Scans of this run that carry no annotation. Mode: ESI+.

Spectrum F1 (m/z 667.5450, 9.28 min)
-----
665.012|10000
664.511|7908
665.512|5437
173.153|1801
666.014|1356
656.000|1342
115.111|1186
656.497|1101
269.720|714
117.092|681
658.475|635
231.192|609
656.998|504
658.964|445
-----

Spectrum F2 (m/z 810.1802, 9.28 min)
-----
365.138|10000
173.153|5364
233.174|2905
115.111|2458
807.544|2458
117.089|2234
255.154|2179
808.578|2012
337.103|1955
808.017|1955
429.283|1900
231.195|1788
283.262|1788
677.480|1508
-----

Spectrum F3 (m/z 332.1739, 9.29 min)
-----
149.060|10000
105.034|1549
150.062|1262
315.193|421
148.837|402
296.194|402
100.860|382
106.041|363
107.040|363
151.062|363
253.107|363
295.227|363
-----

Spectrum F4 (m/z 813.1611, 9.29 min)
-----
810.117|10000
809.622|8647
810.618|6094
365.135|5195
811.114|2883
173.155|2554
115.110|1862
117.089|1411
366.141|1261
811.607|1261
811.644|1201
337.105|1111
175.134|1081
233.177|901
-----

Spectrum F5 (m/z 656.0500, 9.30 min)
-----
411.362|10000
338.108|9622
173.155|9061
337.105|7309
327.760|5687
269.717|5624
231.194|4874
115.112|4811
309.277|4811
298.741|4562
117.091|4436
328.263|4124
233.172|3938
272.197|3686
-----

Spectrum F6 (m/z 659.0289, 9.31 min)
-----
655.999|10000
656.498|8828
173.154|6289
115.110|5684
231.196|4507
656.996|4431
269.721|3408
117.089|3105
301.221|2917
309.273|2917
402.233|2424
657.493|2386
272.200|2122
327.760|1970
-----

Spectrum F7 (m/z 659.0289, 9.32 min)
-----
173.153|10000
655.995|9639
656.498|8647
656.994|8315
231.196|6206
115.112|4126
233.174|3398
174.155|3333
243.174|3267
657.503|2607
330.745|2244
299.246|2178
309.280|2112
175.131|1947
-----

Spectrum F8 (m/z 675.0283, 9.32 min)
-----
365.136|10000
337.106|5508
671.474|856
670.973|771
283.264|751
366.139|539
338.105|444
270.250|328
671.977|328
664.585|317
-----

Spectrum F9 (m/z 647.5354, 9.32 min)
-----
337.105|10000
338.107|1023
407.296|818
232.202|641
115.112|627
173.154|627
645.481|614
297.274|546
117.090|518
291.224|518
645.583|518
536.281|491
231.200|464
282.255|437
-----

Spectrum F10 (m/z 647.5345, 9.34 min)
-----
337.104|10000
173.155|1229
645.465|1052
644.578|916
338.106|779
231.195|738
366.139|710
647.529|642
117.089|629
644.952|629
283.259|547
465.348|533
281.248|492
365.138|451
-----

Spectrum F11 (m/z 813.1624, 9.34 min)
-----
810.115|10000
810.614|6539
809.616|6124
365.137|6044
811.118|2783
366.141|2445
173.153|2168
499.335|1988
115.112|1610
811.623|1153
117.092|1113
233.175|1113
231.195|974
337.111|815
-----

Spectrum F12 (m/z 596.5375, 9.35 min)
-----
295.189|10000
411.362|5762
277.181|3245
296.198|2915
125.095|2086
593.517|1953
259.167|1259
297.198|1126
195.101|1093
412.362|1060
594.522|1060
278.180|1027
131.090|994
365.139|994
-----

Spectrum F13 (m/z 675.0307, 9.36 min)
-----
365.135|10000
337.105|3779
283.264|1084
255.230|542
671.476|498
672.490|461
366.141|432
671.971|417
284.267|381
671.525|374
673.005|344
173.158|308
411.373|300
-----

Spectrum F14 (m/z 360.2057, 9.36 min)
-----
163.075|10000
105.034|3416
164.079|1022
106.037|384
-----

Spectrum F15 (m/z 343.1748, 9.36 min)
-----
163.076|10000
105.033|4458
164.078|2100
309.209|649
223.133|563
106.038|541
240.126|541
91.053|498
111.118|498
165.088|476
341.409|476
261.108|454
341.270|454
291.193|433
-----

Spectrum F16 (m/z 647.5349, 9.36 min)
-----
337.105|10000
338.107|1223
645.463|1207
233.170|1019
173.153|909
644.469|800
234.183|706
232.196|611
644.577|564
309.282|517
366.137|502
419.673|439
466.358|439
645.579|439
-----

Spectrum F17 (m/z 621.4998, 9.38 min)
-----
227.201|10000
619.472|8551
277.177|6449
173.147|6314
337.106|6054
233.179|5130
619.510|5130
231.197|5000
269.704|4078
272.201|4078
155.136|3684
252.152|3684
618.124|3551
115.112|3422
-----

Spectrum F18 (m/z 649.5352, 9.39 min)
-----
337.104|10000
338.109|2961
175.135|536
339.110|510
121.101|378
641.469|360
231.193|325
646.520|316
647.437|316
-----

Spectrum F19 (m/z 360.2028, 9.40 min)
-----
163.075|10000
105.033|2925
164.078|1340
-----

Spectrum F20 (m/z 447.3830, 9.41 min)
-----
149.024|10000
167.034|4517
365.136|1700
150.026|1523
141.163|1041
121.028|812
168.041|381
385.224|343
195.121|330
226.950|305
-----

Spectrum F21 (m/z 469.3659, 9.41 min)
-----
329.172|10000
141.118|7364
165.090|6054
189.010|6054
421.361|6054
467.493|6054
311.971|5525
188.106|5264
467.374|5264
107.970|5000
313.110|5000
331.172|5000
337.096|5000
410.354|5000
-----

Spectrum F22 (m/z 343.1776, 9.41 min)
-----
163.075|10000
105.033|5815
164.078|1246
106.037|859
329.210|831
141.113|748
160.105|693
341.280|582
163.017|554
162.905|526
-----

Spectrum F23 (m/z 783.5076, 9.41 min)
-----
337.105|10000
338.106|1582
469.325|1423
339.104|784
247.174|386
194.957|372
779.278|332
207.034|319
471.300|319
736.222|319
747.605|319
751.595|319
781.635|319
115.114|306
-----

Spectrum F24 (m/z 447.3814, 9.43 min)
-----
149.024|10000
167.034|3149
150.027|1716
365.131|1621
141.162|986
307.194|838
168.033|622
107.968|500
121.029|486
216.927|365
106.049|351
298.825|324
119.121|311
142.169|311
-----

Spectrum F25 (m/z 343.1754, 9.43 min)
-----
163.075|10000
105.033|4060
164.079|1996
106.038|907
341.268|862
113.027|748
207.091|657
107.968|612
325.222|499
233.153|476
265.166|476
91.055|453
341.387|431
-----

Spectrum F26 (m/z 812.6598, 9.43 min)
-----
810.118|10000
809.614|7583
365.137|5439
810.617|4607
811.118|2317
173.153|1758
366.139|1569
115.112|1371
117.091|974
231.193|938
174.155|433
808.692|433
347.291|397
802.099|388
-----

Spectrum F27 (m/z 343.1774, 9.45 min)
-----
163.076|10000
105.034|4050
164.078|1111
106.037|717
302.223|502
240.191|448
129.986|412
141.108|394
257.172|376
309.198|358
205.125|341
240.154|341
341.262|305
-----

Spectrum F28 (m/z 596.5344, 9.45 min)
-----
295.189|10000
183.102|2532
593.515|1425
195.103|1266
296.190|1234
277.176|1140
137.094|1013
385.150|981
99.053|918
283.262|886
539.430|886
235.908|854
111.078|823
279.200|823
-----

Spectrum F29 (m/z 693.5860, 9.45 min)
-----
117.089|10000
685.008|9168
685.519|8998
690.587|7668
115.114|7499
173.154|7499
231.191|7170
690.622|7170
297.280|7001
691.506|6502
687.986|5999
365.130|5835
291.216|5501
381.107|5334
-----

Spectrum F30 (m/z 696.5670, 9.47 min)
-----
694.033|10000
693.533|8550
694.538|5044
695.038|2247
173.154|1929
115.109|1362
175.133|1239
685.525|1151
685.019|1133
687.492|1062
429.281|726
365.143|673
117.090|655
693.902|620
-----

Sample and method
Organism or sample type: Homo sapiens
Mass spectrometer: maXis
Material: skin swab
Project: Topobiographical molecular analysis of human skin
